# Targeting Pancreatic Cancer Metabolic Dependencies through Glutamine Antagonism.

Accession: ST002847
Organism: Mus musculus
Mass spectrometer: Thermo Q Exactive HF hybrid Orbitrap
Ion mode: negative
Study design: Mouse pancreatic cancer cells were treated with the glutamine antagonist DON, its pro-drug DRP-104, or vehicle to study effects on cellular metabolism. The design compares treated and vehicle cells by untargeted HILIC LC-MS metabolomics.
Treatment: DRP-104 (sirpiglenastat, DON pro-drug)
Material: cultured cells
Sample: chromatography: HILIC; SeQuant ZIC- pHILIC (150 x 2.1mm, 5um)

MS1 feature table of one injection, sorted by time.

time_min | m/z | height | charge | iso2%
24.79 | 87.208 | 4.8e4 | - | -
24.79 | 169.097 | 4.7e4 | - | -
24.79 | 121.808 | 3.9e4 | - | -
24.79 | 94.290 | 3.6e4 | - | -
24.81 | 141.008 | 1.6e5 | - | -
24.81 | 560.314 | 1.5e5 | 2 | -
24.81 | 454.350 | 1.4e5 | 2 | -
24.81 | 692.779 | 1.2e5 | - | -
24.81 | 771.740 | 1.2e5 | - | -
24.81 | 77.996 | 1.1e5 | - | -
24.81 | 121.859 | 1.0e5 | - | -
24.81 | 166.996 | 9.9e4 | - | -
24.81 | 121.847 | 9.3e4 | - | -
24.81 | 77.999 | 9.1e4 | - | -
24.81 | 666.278 | 9.1e4 | - | -
24.81 | 93.716 | 8.5e4 | - | -
24.81 | 864.713 | 8.4e4 | - | -
24.81 | 256.235 | 8.3e4 | - | -
24.81 | 207.004 | 7.8e4 | - | -
24.81 | 121.836 | 7.7e4 | - | -
24.81 | 121.815 | 7.3e4 | - | -
24.81 | 77.945 | 7.1e4 | - | -
24.81 | 507.040 | 6.9e4 | - | -
24.81 | 225.968 | 6.9e4 | - | -
24.81 | 77.977 | 6.5e4 | - | -
24.81 | 162.508 | 6.0e4 | - | -
24.81 | 121.870 | 5.9e4 | - | -
24.81 | 228.180 | 5.8e4 | - | -
24.81 | 121.753 | 5.7e4 | - | -
24.81 | 402.881 | 5.6e4 | - | -
24.81 | 350.869 | 5.1e4 | - | -
24.81 | 163.034 | 4.7e4 | - | -
24.81 | 414.879 | 4.6e4 | - | -
24.81 | 183.983 | 4.3e4 | - | -
24.84 | 738.754 | 1.7e5 | - | -
24.84 | 487.543 | 9.9e4 | - | -
24.84 | 206.896 | 9.3e4 | - | -
24.84 | 416.841 | 6.3e4 | - | -
24.84 | 77.933 | 6.2e4 | - | -
24.84 | 101.988 | 5.8e4 | - | -
24.84 | 601.803 | 5.3e4 | - | -
24.84 | 78.024 | 5.3e4 | - | -
24.84 | 184.921 | 3.4e4 | - | -
24.86 | 140.946 | 1.8e5 | - | -
24.86 | 121.797 | 1.5e5 | - | -
24.86 | 121.886 | 1.3e5 | - | -
24.86 | 121.848 | 1.3e5 | - | -
24.86 | 77.982 | 1.2e5 | - | -
24.86 | 758.750 | 8.8e4 | - | -
24.86 | 77.987 | 8.5e4 | - | -
24.86 | 77.994 | 8.2e4 | - | -
24.86 | 487.187 | 8.2e4 | - | -
24.86 | 520.844 | 8.1e4 | - | -
24.86 | 389.876 | 8.0e4 | - | -
24.86 | 825.725 | 7.9e4 | - | -
24.86 | 506.625 | 7.9e4 | - | -
24.86 | 121.872 | 7.3e4 | - | -
24.86 | 121.931 | 5.8e4 | - | -
24.86 | 612.523 | 5.0e4 | - | -
24.86 | 229.686 | 4.8e4 | - | -
24.89 | 78.002 | 1.7e5 | - | -
24.89 | 77.956 | 1.5e5 | - | -
24.89 | 124.970 | 1.4e5 | - | -
24.89 | 166.917 | 1.2e5 | - | -
24.89 | 548.827 | 8.5e4 | - | -
24.89 | 121.825 | 8.2e4 | - | -
24.89 | 121.868 | 7.6e4 | - | -
24.89 | 77.971 | 7.6e4 | - | -
24.89 | 168.960 | 6.6e4 | - | -
24.91 | 82.973 | 1.7e5 | - | -
24.91 | 140.947 | 1.6e5 | - | -
24.91 | 228.865 | 1.6e5 | - | -
24.91 | 296.918 | 9.0e4 | - | -
24.91 | 244.905 | 8.2e4 | - | -
24.91 | 121.875 | 7.8e4 | - | -
24.91 | 91.005 | 7.0e4 | - | -
24.91 | 384.875 | 6.9e4 | - | -
24.91 | 256.926 | 6.7e4 | - | -
24.91 | 79.998 | 6.6e4 | - | -
24.91 | 610.846 | 4.8e4 | - | -
24.93 | 77.957 | 1.4e5 | - | -
24.93 | 77.985 | 1.4e5 | - | -
24.93 | 77.997 | 7.9e4 | - | -
24.93 | 224.915 | 4.8e4 | - | -
24.93 | 284.267 | 4.7e4 | - | -
24.93 | 264.907 | 3.8e4 | - | -
24.93 | 362.890 | 3.4e4 | - | -
24.93 | 312.814 | 3.1e4 | - | -
24.95 | 77.968 | 1.6e5 | - | -
24.95 | 84.008 | 3.8e4 | - | -
24.95 | 78.025 | 3.6e4 | - | -
24.97 | 162.934 | 3.4e4 | - | -
24.97 | 313.014 | 3.2e4 | - | -
24.99 | 121.843 | 1.8e5 | - | -
24.99 | 77.968 | 9.4e4 | - | -
24.99 | 162.468 | 7.0e4 | - | -
24.99 | 167.960 | 6.9e4 | - | -
24.99 | 87.207 | 3.0e4 | - | -
24.99 | 212.957 | 3.0e4 | - | -
24.99 | 719.258 | 2.6e4 | - | -
